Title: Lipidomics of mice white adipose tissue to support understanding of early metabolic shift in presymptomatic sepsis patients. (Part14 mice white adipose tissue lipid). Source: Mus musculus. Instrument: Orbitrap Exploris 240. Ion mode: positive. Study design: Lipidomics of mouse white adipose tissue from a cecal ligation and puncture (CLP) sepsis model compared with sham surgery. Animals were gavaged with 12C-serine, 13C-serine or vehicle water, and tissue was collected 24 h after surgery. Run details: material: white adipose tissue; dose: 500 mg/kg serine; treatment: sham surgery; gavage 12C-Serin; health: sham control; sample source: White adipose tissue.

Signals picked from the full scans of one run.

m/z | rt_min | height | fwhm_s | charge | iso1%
794.723 | 16.05 | 3.9e6 | 5 | 1 | 53
927.741 | 16.05 | 2.9e6 | 4 | 1 | 66
978.848 | 16.05 | 2.9e6 | 5 | 1 | 67
922.786 | 16.06 | 8.2e6 | 5 | 1 | 65
825.694 | 16.07 | 6.6e6 | 5 | 1 | 55
841.668 | 16.07 | 2.6e6 | 5 | 1 | 59
876.799 | 16.08 | 1.1e7 | 5 | 1 | 57
862.786 | 16.08 | 4.2e6 | 5 | 1 | 59
820.739 | 16.09 | 3.4e7 | 5 | 1 | 54
851.710 | 16.09 | 2.0e7 | 4 | 1 | 56
888.802 | 16.09 | 1.8e7 | 4 | 1 | 61
867.684 | 16.09 | 8.6e6 | 4 | 1 | 50
846.754 | 16.10 | 2.0e8 | 4 | 1 | 61
902.816 | 16.10 | 4.4e7 | 5 | 1 | 57
893.699 | 16.11 | 1.0e7 | 7 | 1 | 62
877.725 | 16.13 | 2.4e7 | 7 | 1 | 65
914.817 | 16.14 | 2.9e7 | 7 | 1 | 60
872.770 | 16.15 | 5.9e8 | 5 | 1 | 61
928.832 | 16.15 | 1.2e8 | 5 | 1 | 67
202.078 | 16.15 | 1.8e7 | 5 | 1 | 7
203.086 | 16.15 | 3.7e6 | 4 | - | -
898.786 | 16.16 | 6.8e8 | 4 | 1 | 63
954.848 | 16.16 | 1.3e8 | 4 | 1 | 69
968.865 | 16.16 | 3.1e6 | 4 | 1 | 80
982.881 | 16.16 | 2.6e6 | 5 | 1 | 81
940.833 | 16.17 | 3.0e7 | 5 | 1 | 60
926.816 | 16.17 | 2.7e7 | 5 | 1 | 61
903.741 | 16.17 | 2.7e7 | 5 | 1 | 63
924.801 | 16.18 | 1.6e7 | 5 | 1 | 57
919.715 | 16.18 | 1.2e7 | 5 | 1 | 70
922.786 | 16.18 | 3.4e6 | 5 | - | -
980.863 | 16.20 | 2.7e6 | 5 | 1 | 71
929.757 | 16.22 | 2.3e6 | 4 | 1 | 62
1100.812 | 16.23 | 3.2e6 | 3 | 2 | 137
834.754 | 16.25 | 3.5e6 | 5 | 1 | 62
860.770 | 16.26 | 8.4e6 | 4 | 1 | 61
865.726 | 16.26 | 3.5e6 | 4 | 1 | 60
917.836 | 16.26 | 2.3e6 | 5 | 1 | 32
886.786 | 16.27 | 6.6e6 | 5 | 1 | 61
891.741 | 16.28 | 2.6e6 | 5 | 1 | 62
885.861 | 16.35 | 1.9e7 | 5 | 1 | 64
834.754 | 16.35 | 1.4e7 | 4 | 1 | 59
871.845 | 16.35 | 8.9e6 | 3 | 1 | 58
850.728 | 16.35 | 4.8e6 | 4 | 1 | 57
829.798 | 16.36 | 5.9e7 | 4 | 1 | 56
857.830 | 16.36 | 5.3e6 | 4 | 1 | 62
828.791 | 16.36 | 4.0e6 | 4 | - | -
827.710 | 16.36 | 3.6e6 | 3 | 1 | 59
864.802 | 16.37 | 2.7e6 | 4 | 1 | 57
822.754 | 16.38 | 2.4e7 | 4 | 1 | 52
853.726 | 16.38 | 1.2e7 | 5 | 1 | 58
878.811 | 16.38 | 6.5e6 | 6 | 1 | 60
869.699 | 16.38 | 3.9e6 | 6 | 1 | 59
796.739 | 16.38 | 3.5e6 | 5 | 1 | 42
890.817 | 16.39 | 1.2e7 | 5 | 1 | 58
895.715 | 16.39 | 7.9e6 | 7 | - | -
897.721 | 16.39 | 2.4e6 | 7 | - | -
848.770 | 16.40 | 1.7e8 | 4 | 1 | 60
904.832 | 16.40 | 4.3e7 | 4 | 1 | 64
879.741 | 16.40 | 2.0e7 | 7 | 1 | 62
874.786 | 16.41 | 4.7e8 | 4 | 1 | 62
930.848 | 16.41 | 9.2e7 | 4 | 1 | 66
916.833 | 16.41 | 2.4e7 | 5 | 1 | 68
202.078 | 16.41 | 1.4e7 | 4 | 1 | 9
203.086 | 16.41 | 2.6e6 | 4 | - | -
900.801 | 16.42 | 3.6e8 | 4 | 1 | 64
956.864 | 16.42 | 6.2e7 | 5 | 1 | 68
942.849 | 16.42 | 1.9e7 | 5 | 1 | 69
928.831 | 16.42 | 1.7e7 | 5 | 1 | 72
896.719 | 16.43 | 5.1e6 | 7 | - | -
905.757 | 16.44 | 1.9e7 | 6 | 1 | 61
926.817 | 16.44 | 1.9e7 | 5 | 1 | 66
921.731 | 16.44 | 7.5e6 | 7 | 1 | 77
982.880 | 16.46 | 3.2e6 | 5 | 1 | 73
931.774 | 16.47 | 2.2e6 | 4 | 1 | 64
862.786 | 16.53 | 2.7e6 | 5 | 1 | 59
888.802 | 16.56 | 3.3e6 | 5 | 1 | 60
871.715 | 16.66 | 2.5e6 | 5 | 1 | 57
876.801 | 16.67 | 8.4e7 | 4 | 1 | 60
850.786 | 16.67 | 3.8e7 | 4 | 1 | 62
932.864 | 16.67 | 2.4e7 | 5 | 1 | 62
881.757 | 16.67 | 1.4e7 | 5 | 1 | 59
906.848 | 16.67 | 1.4e7 | 4 | 1 | 57
918.849 | 16.67 | 1.0e7 | 4 | 1 | 67
855.741 | 16.67 | 7.2e6 | 5 | 1 | 59
897.731 | 16.67 | 5.1e6 | 5 | 1 | 61
892.833 | 16.67 | 4.8e6 | 4 | 1 | 68
824.770 | 16.67 | 4.0e6 | 4 | 1 | 65
902.817 | 16.68 | 6.6e7 | 4 | 1 | 63
958.880 | 16.68 | 1.7e7 | 5 | 1 | 72
907.772 | 16.68 | 1.1e7 | 5 | 1 | 61
944.864 | 16.68 | 7.7e6 | 5 | 1 | 62
930.846 | 16.68 | 6.6e6 | 5 | 1 | 53
202.078 | 16.68 | 2.6e6 | 4 | 1 | 15
928.833 | 16.69 | 9.5e6 | 4 | 1 | 70
923.747 | 16.69 | 4.3e6 | 6 | 1 | 64
984.895 | 16.69 | 3.1e6 | 3 | 1 | 57
1333.322 | 16.84 | 9.0e6 | 3 | 1 | 97
369.352 | 16.84 | 7.1e6 | 3 | 1 | 27
1338.277 | 16.84 | 4.5e6 | 5 | 1 | 95
675.678 | 16.84 | 3.1e6 | 3 | 1 | 51
904.833 | 16.93 | 2.6e6 | 5 | 1 | 62
388.394 | 20.98 | 3.0e6 | 207 | 1 | 29
